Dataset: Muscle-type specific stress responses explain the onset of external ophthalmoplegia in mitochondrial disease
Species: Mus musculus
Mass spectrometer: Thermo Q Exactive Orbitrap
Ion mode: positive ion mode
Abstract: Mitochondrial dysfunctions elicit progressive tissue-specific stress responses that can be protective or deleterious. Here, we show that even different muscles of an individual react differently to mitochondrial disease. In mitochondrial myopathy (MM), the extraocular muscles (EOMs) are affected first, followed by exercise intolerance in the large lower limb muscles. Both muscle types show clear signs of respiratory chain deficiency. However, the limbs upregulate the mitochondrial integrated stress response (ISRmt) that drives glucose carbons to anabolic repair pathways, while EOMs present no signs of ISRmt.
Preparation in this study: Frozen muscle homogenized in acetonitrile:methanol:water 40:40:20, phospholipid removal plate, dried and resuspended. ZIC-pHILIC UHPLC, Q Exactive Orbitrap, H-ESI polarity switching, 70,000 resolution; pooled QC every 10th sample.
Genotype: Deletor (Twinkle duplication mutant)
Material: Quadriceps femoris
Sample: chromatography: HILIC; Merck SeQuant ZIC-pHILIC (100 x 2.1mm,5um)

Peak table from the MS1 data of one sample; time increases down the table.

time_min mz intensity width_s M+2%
6.03 217.068 2.4e5 14 -
6.03 55.029 2.0e5 12 -
6.03 219.170 1.9e5 10 -
6.03 67.029 1.8e5 31 -
6.03 160.062 1.6e5 9 -
6.03 472.175 1.5e5 33 -
6.05 137.050 1.8e6 16 -
6.05 228.098 1.4e6 9 -
6.05 317.048 9.5e5 10 -
6.05 239.050 5.1e5 9 -
6.05 348.975 4.5e5 14 -
6.05 221.002 4.2e5 14 -
6.05 229.064 4.0e5 17 -
6.05 296.063 2.0e5 15 -
6.05 174.113 2.0e5 9 -
6.05 242.984 2.0e5 9 -
6.05 175.999 1.7e5 12 -
6.05 100.112 1.5e5 17 -
6.07 218.966 7.9e5 16 -
6.07 222.036 3.7e5 14 -
6.07 220.950 2.6e5 17 -
6.07 144.109 2.1e5 7 -
6.07 112.087 1.8e5 30 -
6.07 84.081 1.4e5 6 -
6.08 85.028 6.6e5 13 -
6.08 86.096 3.1e5 14 -
6.08 250.080 2.6e5 13 -
6.08 157.142 2.0e5 13 -
6.08 410.975 1.5e5 7 -
6.10 196.984 1.0e6 15 -
6.10 229.167 5.3e5 15 -
6.10 236.165 4.7e5 16 -
6.10 372.187 4.4e5 8 -
6.10 215.125 2.2e5 14 -
6.10 160.901 1.5e5 14 -
6.12 197.078 3.8e5 14 -
6.12 130.159 3.2e5 21 -
6.12 166.159 2.0e5 13 -
6.14 61.052 4.2e5 7 -
6.14 232.129 1.6e5 9 -
6.16 310.132 5.3e5 6 -
6.16 292.121 2.2e5 5 -
6.16 215.139 1.7e5 6 -
6.16 225.054 1.7e5 6 -
6.16 203.074 1.6e5 12 -
6.18 131.045 7.5e5 7 -
6.18 207.035 6.6e5 7 -
6.18 185.054 6.3e5 7 -
6.18 269.125 6.2e5 7 -
6.18 147.959 3.8e5 8 -
6.18 332.114 2.9e5 5 -
6.18 330.060 2.8e5 6 -
6.18 88.039 2.8e5 8 -
6.18 331.209 2.1e5 16 -
6.18 291.107 2.1e5 5 -
6.18 274.140 1.8e5 6 -
6.20 244.005 5.9e5 7 -
6.20 239.103 2.2e5 8 -
6.20 212.035 2.0e5 9 -
6.20 267.121 1.9e5 7 -
6.20 312.167 1.8e5 6 -
6.20 265.987 1.7e5 6 -
6.22 107.967 2.6e6 7 -
6.22 190.054 7.9e5 7 -
6.22 161.092 4.7e5 8 -
6.22 192.945 3.9e5 6 -
6.22 123.941 3.8e5 8 -
6.22 148.994 3.8e5 7 -
6.22 159.077 1.5e5 5 -
6.24 62.037 1.6e6 16 -
6.24 268.141 8.2e5 12 -
6.24 250.086 3.7e5 8 -
6.24 122.069 3.2e5 14 -
6.28 261.044 2.5e5 5 -
6.28 70.065 1.5e5 6 -
6.30 83.022 4.6e5 12 -
6.30 61.043 4.0e5 6 -
6.32 61.027 4.8e5 10 -
6.32 61.045 2.6e5 12 -
6.32 100.112 1.8e5 5 -
6.32 61.078 1.8e5 9 -
6.32 60.989 1.8e5 9 -
6.34 85.028 2.2e6 6 -
6.34 329.143 4.4e5 15 -
6.34 74.071 3.4e5 8 -
6.36 204.140 1.0e6 6 -
6.36 133.099 6.3e5 8 -
6.36 173.129 4.9e5 13 -
6.38 176.066 2.1e6 13 -
6.38 129.066 3.5e5 16 -
6.38 282.030 2.6e5 7 -
6.39 216.059 1.6e6 14 -
6.39 187.108 5.9e5 29 -
6.41 59.073 1.8e6 7 -
6.41 205.116 9.9e5 5 -
6.41 490.198 5.4e5 8 -
6.41 56.050 2.8e5 62 -
6.43 407.239 1.7e6 19 -
6.43 130.050 1.2e6 9 -
6.43 144.138 1.0e6 30 -
6.45 204.204 2.4e6 10 -
6.45 251.186 9.5e5 26 -
6.47 132.108 8.2e5 9 -
6.47 204.359 6.1e5 9 -
6.47 397.060 3.8e5 13 -
6.49 145.050 1.6e6 21 -
6.49 203.890 8.5e5 20 -
6.49 403.067 7.8e5 12 -
6.49 191.102 6.9e5 20 -
6.49 232.033 5.6e5 10 -
6.49 59.072 5.2e5 24 -
6.49 261.127 4.1e5 19 -
6.51 381.085 2.0e6 14 -
6.51 102.091 1.3e6 19 -
6.51 58.064 1.3e6 14 -
6.51 174.014 8.1e5 10 -
6.51 195.996 7.7e5 8 -
6.51 408.242 5.2e5 15 -
6.53 60.080 4.4e5 23 -
6.57 204.102 2.2e6 14 -
6.57 204.355 8.2e5 12 -
6.57 197.060 7.6e5 7 -
6.57 242.079 6.5e5 15 -
6.59 203.812 8.3e5 19 -
6.61 100.112 1.3e6 19 -
6.61 184.920 1.0e6 28 -
6.61 162.076 6.4e5 14 -
6.61 195.123 5.8e5 13 -
6.61 130.159 2.7e5 12 -
6.63 60.081 1.2e6 16 -
6.65 204.170 3.7e5 6 -
6.65 162.112 3.0e5 12 -
6.67 203.892 4.3e5 8 -
6.68 175.189 1.3e6 26 -
6.68 168.946 8.5e5 17 -
6.70 186.113 8.3e5 14 -
6.70 204.197 6.2e5 16 -
6.70 136.097 5.4e5 20 -
6.74 328.160 7.6e5 10 -
6.74 84.081 4.1e5 28 -
6.74 326.254 2.9e5 35 -
6.74 158.154 2.2e5 6 -
6.76 215.043 1.8e6 13 -
6.76 141.066 8.6e5 13 -
6.76 221.051 4.0e5 10 -
6.76 178.108 3.5e5 22 -
6.78 118.120 1.3e6 5 -
6.78 118.051 1.2e6 7 -
6.78 321.202 1.0e6 14 -
6.78 167.043 7.8e5 8 -
6.78 138.066 3.0e5 8 -
6.78 70.065 2.5e5 16 -
6.78 261.127 2.2e5 9 -
6.80 84.045 1.4e6 10 -
6.80 189.087 9.2e5 17 -
6.80 276.156 8.2e5 8 -
6.80 211.069 2.6e5 8 -
6.82 78.956 2.6e6 35 -
6.82 62.982 2.2e6 12 -
6.82 308.182 9.8e5 9 -
6.82 321.154 5.6e5 12 -
6.82 60.045 3.3e5 79 -
6.82 248.124 3.1e5 14 -
6.82 128.070 3.0e5 13 -
6.84 118.093 2.9e6 8 11
6.84 118.079 1.3e6 14 -
6.84 244.152 4.1e5 10 -
6.84 121.094 3.4e5 12 -
6.86 232.032 6.4e5 13 -
6.86 176.066 6.0e5 10 -
6.86 246.033 4.2e5 10 -
6.86 222.020 3.7e5 15 -
6.88 257.147 2.1e6 12 -
6.88 141.084 1.9e6 5 -
6.88 180.061 1.3e6 14 -
6.88 132.107 6.7e5 10 -
6.88 196.035 6.5e5 9 -
6.88 202.119 6.4e5 17 -
6.88 242.158 6.2e5 49 -
6.88 291.265 5.0e5 13 -
6.88 192.025 4.8e5 9 -
6.88 131.090 4.2e5 40 -
6.88 158.040 4.2e5 10 -
6.88 222.149 4.1e5 14 -
6.88 134.106 3.7e5 16 -
6.88 392.218 3.6e5 22 -
6.88 162.900 3.0e5 12 -
6.88 416.251 2.8e5 9 -
6.88 132.061 2.5e5 7 -
6.90 64.016 2.6e6 23 -
6.90 119.093 1.0e6 14 -
6.90 132.106 6.0e5 7 -
6.90 69.070 3.5e5 15 -
6.90 200.894 3.1e5 17 -
6.92 112.051 1.1e6 14 -
6.92 118.094 1.1e6 15 -
6.92 122.946 3.9e5 36 -
6.94 334.160 4.9e5 7 -
6.94 133.099 3.5e5 12 -
6.94 258.151 3.4e5 14 -
